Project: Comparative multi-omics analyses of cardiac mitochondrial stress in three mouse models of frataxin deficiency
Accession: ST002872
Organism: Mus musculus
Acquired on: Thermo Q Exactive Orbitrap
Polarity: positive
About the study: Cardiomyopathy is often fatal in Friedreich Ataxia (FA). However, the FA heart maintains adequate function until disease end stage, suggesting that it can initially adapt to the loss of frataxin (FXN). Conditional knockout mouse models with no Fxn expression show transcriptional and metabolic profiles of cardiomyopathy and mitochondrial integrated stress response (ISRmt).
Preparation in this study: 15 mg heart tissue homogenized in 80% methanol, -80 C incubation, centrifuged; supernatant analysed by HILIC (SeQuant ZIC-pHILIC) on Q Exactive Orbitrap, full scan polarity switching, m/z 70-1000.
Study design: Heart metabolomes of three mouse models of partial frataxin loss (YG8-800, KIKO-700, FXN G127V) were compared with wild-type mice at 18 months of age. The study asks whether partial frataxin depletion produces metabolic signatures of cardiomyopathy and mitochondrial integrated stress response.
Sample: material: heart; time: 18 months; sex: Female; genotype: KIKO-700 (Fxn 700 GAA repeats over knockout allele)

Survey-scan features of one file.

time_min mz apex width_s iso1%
11.34 124.087 2.7e5 7 -
11.34 291.065 1.8e5 15 -
11.34 76.021 1.2e5 15 -
11.34 290.080 9.4e4 17 -
11.34 366.144 8.0e4 13 -
11.34 336.141 7.4e4 11 -
11.34 142.032 6.6e4 9 -
11.34 122.077 5.4e4 19 -
11.34 693.102 4.4e4 11 -
11.34 211.097 4.0e4 9 -
11.34 401.151 3.5e4 11 -
11.34 227.223 3.4e4 9 -
11.34 133.105 3.1e4 9 -
11.34 283.041 3.1e4 9 -
11.36 653.122 8.6e4 11 -
11.36 333.169 7.0e4 12 -
11.36 346.038 5.9e4 7 -
11.36 984.217 5.6e4 7 -
11.36 210.113 4.2e4 37 -
11.36 227.103 4.2e4 16 -
11.36 202.108 3.6e4 17 -
11.36 241.155 3.1e4 10 -
11.36 165.102 2.9e4 16 -
11.38 519.179 2.4e5 17 25
11.38 290.087 1.3e5 15 -
11.38 513.140 1.2e5 11 -
11.38 215.223 8.3e4 11 -
11.38 158.165 6.3e4 46 -
11.38 456.201 4.8e4 9 -
11.38 320.091 3.8e4 11 -
11.38 201.123 3.5e4 7 -
11.38 181.044 3.4e4 6 -
11.38 91.058 3.3e4 10 -
11.38 199.108 3.1e4 16 -
11.40 162.022 1.2e5 15 -
11.40 170.092 8.7e4 43 -
11.40 289.162 6.7e4 15 -
11.40 345.140 6.4e4 15 -
11.40 308.057 6.1e4 10 -
11.40 633.192 5.1e4 7 -
11.40 684.203 4.7e4 56 -
11.40 144.048 2.9e4 16 -
11.42 677.138 2.7e5 15 29
11.42 357.123 1.3e5 15 -
11.42 99.055 1.0e5 374 -
11.42 699.117 7.9e4 12 -
11.42 659.139 7.7e4 9 -
11.42 136.112 6.7e4 37 -
11.42 308.125 6.3e4 9 -
11.42 175.071 4.9e4 5 -
11.42 146.980 4.5e4 5 -
11.42 222.080 4.3e4 13 -
11.42 759.221 4.2e4 17 -
11.42 133.076 3.4e4 46 -
11.44 148.049 2.0e5 17 -
11.44 477.114 1.6e5 8 28
11.44 389.346 1.2e5 46 -
11.44 473.161 1.2e5 8 -
11.44 166.052 9.2e4 22 -
11.44 306.075 9.0e4 22 -
11.44 262.151 7.1e4 12 -
11.44 490.176 5.4e4 7 -
11.44 536.166 4.2e4 45 -
11.44 144.139 3.8e4 10 -
11.44 517.092 3.8e4 13 -
11.44 146.060 3.7e4 7 -
11.46 204.123 3.0e5 11 -
11.46 167.082 1.3e5 19 -
11.46 114.062 1.3e5 26 -
11.46 262.129 6.7e4 8 -
11.48 352.055 2.8e5 12 -
11.48 493.092 2.4e5 11 -
11.48 348.088 2.2e5 15 -
11.48 270.101 1.8e5 12 -
11.48 198.043 1.6e5 15 -
11.48 167.049 1.6e5 77 -
11.48 337.080 1.5e5 12 -
11.48 148.107 1.4e5 11 -
11.48 345.096 1.3e5 5 -
11.48 318.085 1.2e5 15 -
11.48 148.086 9.0e4 7 -
11.48 322.070 7.4e4 7 -
11.48 515.074 6.0e4 7 -
11.48 541.161 5.9e4 10 -
11.48 171.138 5.8e4 28 -
11.48 245.074 5.5e4 7 -
11.48 345.085 3.7e4 10 -
11.48 499.095 2.9e4 7 -
11.50 131.034 3.6e5 13 -
11.50 189.087 2.2e5 12 -
11.50 425.045 2.2e5 24 -
11.50 392.034 1.9e5 11 -
11.50 365.106 1.6e5 10 -
11.50 146.165 1.5e5 40 -
11.50 249.108 1.5e5 11 -
11.50 466.125 1.3e5 11 -
11.50 125.107 1.2e5 412 -
11.50 464.136 1.1e5 11 -
11.50 502.096 1.1e5 12 -
11.50 162.055 8.8e4 13 -
11.50 122.085 6.5e4 46 -
11.50 306.130 6.0e4 6 -
11.52 95.060 3.6e5 305 -
11.52 172.061 2.2e5 13 -
11.52 172.072 1.9e5 16 -
11.52 282.118 1.5e5 8 -
11.52 227.034 1.4e5 16 -
11.52 359.148 1.2e5 15 -
11.52 613.178 1.2e5 8 -
11.52 339.077 1.1e5 11 -
11.52 128.143 1.1e5 379 -
11.52 310.113 1.0e5 10 -
11.52 148.498 9.5e4 13 -
11.52 319.072 8.3e4 8 -
11.52 172.116 8.1e4 79 -
11.52 195.032 7.9e4 28 -
11.52 116.143 7.7e4 365 -
11.52 279.093 6.6e4 21 -
11.52 594.400 6.4e4 8 -
11.52 680.124 6.4e4 8 -
11.52 220.025 6.3e4 7 -
11.52 252.144 5.6e4 340 -
11.52 213.094 5.6e4 13 -
11.52 635.137 3.0e4 8 -
11.52 595.158 3.0e4 7 -
11.54 124.087 3.3e5 367 -
11.54 125.071 3.1e5 447 -
11.54 268.060 1.6e5 15 -
11.54 317.095 1.4e5 12 -
11.54 355.042 1.4e5 12 -
11.54 319.080 1.1e5 11 -
11.54 130.043 1.0e5 11 -
11.54 139.123 9.6e4 386 -
11.54 332.095 9.5e4 7 -
11.54 688.114 8.7e4 8 -
11.54 323.181 7.7e4 15 -
11.54 304.100 7.6e4 8 -
11.54 139.018 7.4e4 24 -
11.54 488.107 7.3e4 10 -
11.54 85.028 6.9e4 10 -
11.54 110.071 6.8e4 33 -
11.54 207.078 5.3e4 29 -
11.56 310.057 2.8e5 12 -
11.56 233.150 2.4e5 13 -
11.56 339.065 1.8e5 13 -
11.56 270.064 1.6e5 12 -
11.56 208.064 1.2e5 13 -
11.56 164.071 1.1e5 42 -
11.56 227.061 9.3e4 65 -
11.56 361.059 8.9e4 10 -
11.56 80.050 8.4e4 35 -
11.56 190.050 8.3e4 6 -
11.56 226.038 7.4e4 13 -
11.56 345.106 6.9e4 12 -
11.56 159.157 6.8e4 23 -
11.56 157.134 6.6e4 379 -
11.56 130.061 6.2e4 71 -
11.56 149.024 5.9e4 19 -
11.56 160.097 5.9e4 10 -
11.56 273.066 5.5e4 12 -
11.56 163.050 5.5e4 12 -
11.56 156.102 5.3e4 35 -
11.56 172.170 5.3e4 60 -
11.56 75.031 4.1e4 10 -
11.58 296.051 1.4e5 13 -
11.58 186.034 1.0e5 63 -
11.58 332.039 8.0e4 10 -
11.58 230.051 7.2e4 16 -
11.58 637.232 6.7e4 6 -
11.58 117.102 6.0e4 367 -
11.58 126.092 2.8e4 15 -
11.60 148.043 1.4e5 15 -
11.60 180.087 9.1e4 18 -
11.60 180.045 8.7e4 10 -
11.60 175.119 6.9e4 36 -
11.60 164.144 5.2e4 361 -
11.60 203.126 4.8e4 16 -
11.60 436.143 4.5e4 7 -
11.60 164.067 4.0e4 25 -
11.60 176.071 3.9e4 7 -
11.62 274.069 3.4e5 13 -
11.62 790.105 1.9e5 15 30
11.62 274.103 1.4e5 12 -
11.62 665.100 1.0e5 10 -
11.62 261.156 8.6e4 15 -
11.62 140.082 6.8e4 363 -
11.62 164.082 4.9e4 38 -
11.62 296.085 4.6e4 10 -
11.62 163.087 4.4e4 24 -
11.62 420.332 4.2e4 17 -
11.62 290.071 3.2e4 10 -
11.64 559.096 1.6e5 12 22
11.64 285.119 1.4e5 17 -
11.64 337.561 6.8e4 10 -
11.64 319.120 6.5e4 9 -
11.64 533.078 6.3e4 12 -
11.64 100.051 5.9e4 34 -
11.64 127.062 5.6e4 112 -
11.64 199.108 3.9e4 48 -
11.64 581.076 3.6e4 11 -
11.64 85.346 3.4e4 6 -
11.66 365.113 1.5e5 11 -
11.66 466.099 9.1e4 5 -
11.66 354.285 7.2e4 125 -
11.66 187.108 5.6e4 378 -
11.66 836.177 5.3e4 10 -
11.66 812.086 5.2e4 12 -
11.66 387.094 4.7e4 12 -
11.66 201.123 4.2e4 360 -
11.66 664.144 3.5e4 18 -
11.68 319.045 2.5e5 7 -
11.68 303.067 2.2e5 6 -
11.68 259.151 1.5e5 13 -
11.68 442.186 1.1e5 12 -
11.68 288.119 9.6e4 15 -
11.68 452.083 7.7e4 7 -
11.68 325.050 7.2e4 9 -
11.68 341.027 6.2e4 7 -
11.68 212.085 4.4e4 15 -
11.68 560.162 4.3e4 45 -
11.68 198.168 3.6e4 356 -
11.68 308.073 3.6e4 10 -
11.68 133.105 3.2e4 11 -
11.68 108.081 3.2e4 7 -
11.68 666.105 2.8e4 9 -
11.70 293.084 3.6e5 20 14
11.70 347.229 2.6e5 14 17
11.70 271.104 1.7e5 23 -
11.70 134.039 1.2e5 10 -
11.70 281.098 8.0e4 10 -
11.70 254.069 4.3e4 9 -
11.70 342.140 3.7e4 17 -
11.70 150.058 3.4e4 12 -
11.70 220.082 3.3e4 15 -
11.72 270.148 5.1e4 20 -
11.72 98.060 5.1e4 355 -
11.72 216.036 5.1e4 15 -
11.72 436.105 4.0e4 7 -
11.72 163.116 3.2e4 7 -
11.72 158.118 3.0e4 353 -
11.74 663.143 1.1e5 14 -
11.74 135.042 9.3e4 11 -
11.74 291.040 7.6e4 14 -
11.74 234.087 3.4e4 12 -
11.74 222.113 2.9e4 25 -
11.74 238.067 2.9e4 11 -
11.74 255.065 2.8e4 8 -
11.77 175.071 2.6e5 11 -
11.77 115.050 6.8e4 20 -
11.77 122.086 6.2e4 62 -
11.77 273.119 5.5e4 14 -
11.77 330.553 5.3e4 9 -
11.77 291.069 5.3e4 9 -
11.77 141.102 3.2e4 348 -
11.79 289.052 3.2e5 11 13
11.79 74.024 3.0e5 13 -
11.79 438.067 1.9e5 11 -
11.79 134.040 1.5e5 10 -
11.79 267.082 1.4e5 9 -
11.79 165.114 6.2e4 223 -
11.79 134.052 6.1e4 10 -
11.79 446.060 5.8e4 9 -
11.79 76.076 5.6e4 65 -
11.79 557.116 5.2e4 9 -
11.79 328.125 4.8e4 17 -
11.79 259.060 4.7e4 10 -
11.79 114.070 4.5e4 58 -
11.79 169.986 4.3e4 22 -
11.79 273.040 4.3e4 15 -
11.79 257.062 4.3e4 14 -
11.79 288.083 4.2e4 16 -
11.79 323.002 3.7e4 11 -
11.79 373.208 3.7e4 9 -
11.79 142.948 3.5e4 18 -
11.79 212.022 3.2e4 9 -
11.79 259.051 2.9e4 11 -
11.81 156.027 2.4e5 11 -
11.81 422.089 1.3e5 11 23
11.81 298.102 1.3e5 11 -
11.81 254.045 1.2e5 16 -
11.81 247.129 8.2e4 9 -
11.81 289.064 7.5e4 8 -
11.81 470.145 6.2e4 19 -
11.81 122.077 6.1e4 20 -
11.81 219.098 5.6e4 14 -
11.81 460.050 4.9e4 8 -
11.81 123.092 4.0e4 346 -
11.81 249.108 4.0e4 11 -
11.81 200.059 4.0e4 15 -
11.81 184.090 3.8e4 45 -
11.81 191.082 3.5e4 377 -
11.81 233.077 2.9e4 6 -
11.83 105.042 2.3e5 57 -
11.83 311.034 1.8e5 13 16
11.83 256.093 1.1e5 13 -
11.83 333.028 1.1e5 13 -
11.83 328.075 8.7e4 13 -
11.83 424.077 6.4e4 10 -
11.83 167.093 5.6e4 28 -
11.83 275.135 5.1e4 11 -
11.83 255.059 4.2e4 11 -
11.83 164.092 3.8e4 326 -
11.83 522.204 3.5e4 14 -
11.83 147.071 3.5e4 23 -
11.83 290.085 3.3e4 8 -
11.83 322.070 3.3e4 23 -
11.83 313.022 3.0e4 8 -
11.83 482.032 3.0e4 8 -
11.83 147.082 2.8e4 13 -
11.85 318.203 1.8e5 11 -
11.85 205.082 1.7e5 23 -
11.85 327.011 1.5e5 13 -
11.85 527.159 9.1e4 13 -
11.85 204.087 8.6e4 20 -
11.85 204.134 5.9e4 13 -
11.85 355.010 3.6e4 5 -
11.85 323.145 3.6e4 15 -
11.85 213.018 3.5e4 10 -
11.85 188.128 2.8e4 19 -
11.85 212.053 2.8e4 6 -
11.87 232.141 1.6e5 15 -
11.87 250.051 1.6e5 15 -
11.87 271.046 1.3e5 10 -
11.87 199.044 6.5e4 8 -
11.89 151.087 2.5e5 23 -
11.89 169.058 8.9e4 9 -
11.89 336.078 7.5e4 5 -
11.89 324.046 4.9e4 23 -
11.89 199.991 4.3e4 6 -
11.89 238.018 4.2e4 5 -
11.89 173.092 3.7e4 66 -
11.91 261.121 3.7e4 13 -
11.91 319.161 3.4e4 8 -
11.91 198.124 2.8e4 6 -
11.91 185.022 2.8e4 14 -
11.91 91.058 2.8e4 16 -
11.93 216.985 3.1e5 6 -
11.93 144.102 1.7e5 11 -
11.93 333.169 1.5e5 13 -
11.93 189.160 1.4e5 18 -
11.93 290.146 1.1e5 10 -
11.93 276.156 9.9e4 15 -
11.93 190.119 8.8e4 11 -
11.93 284.086 7.7e4 9 -
11.93 295.150 7.5e4 23 -
11.93 344.006 6.9e4 5 -
11.93 562.096 6.2e4 10 -
11.93 247.140 5.0e4 18 -
11.93 263.061 5.0e4 8 -
11.93 222.005 4.6e4 5 -
11.93 328.028 4.4e4 5 -
11.93 205.118 3.6e4 5 -
11.93 123.078 3.6e4 74 -
11.93 443.059 3.3e4 8 -
11.93 220.118 3.0e4 16 -
11.96 388.999 1.9e5 14 -
11.96 542.068 8.1e4 13 -
11.96 232.037 5.6e4 25 -
11.96 132.073 3.9e4 10 -
11.96 114.063 3.4e4 8 -
11.96 132.082 3.0e4 22 -
11.98 306.059 2.5e5 10 -
11.98 310.113 2.3e5 15 13
11.98 292.103 6.7e4 15 -
11.98 89.071 6.6e4 355 -
11.98 307.097 4.7e4 20 -
11.98 358.004 3.9e4 19 -
11.98 282.035 3.6e4 9 -
12.00 561.014 1.0e5 14 -
12.00 122.077 5.1e4 48 -
12.00 312.016 3.8e4 18 -
12.00 524.001 3.1e4 10 -
12.00 142.050 2.8e4 21 -
12.00 106.086 2.8e4 39 -
12.02 252.073 2.3e5 10 -
12.02 202.071 2.3e5 11 -
12.02 260.053 2.3e5 11 -
12.02 284.053 1.2e5 15 -
12.02 382.982 8.9e4 16 -
12.02 257.000 7.3e4 16 -
12.02 554.996 7.1e4 13 -
12.02 421.077 4.9e4 11 -
12.02 298.036 4.6e4 15 -
12.04 336.022 2.9e5 14 -
12.04 219.134 2.5e5 15 12
12.04 302.064 1.6e5 15 -
12.04 508.037 1.6e5 13 -
12.04 164.008 1.6e5 22 -
12.04 253.008 1.5e5 14 -
12.04 335.135 1.0e5 16 36
12.04 205.035 9.1e4 18 -
12.04 320.074 8.6e4 11 -
12.04 539.033 7.7e4 11 -
12.04 470.048 7.2e4 15 -
12.04 425.022 7.0e4 14 -
12.04 293.021 7.0e4 19 -
12.04 220.082 6.7e4 13 -
12.04 155.010 6.3e4 11 -
12.04 296.038 5.8e4 16 -
12.04 319.125 5.8e4 10 -
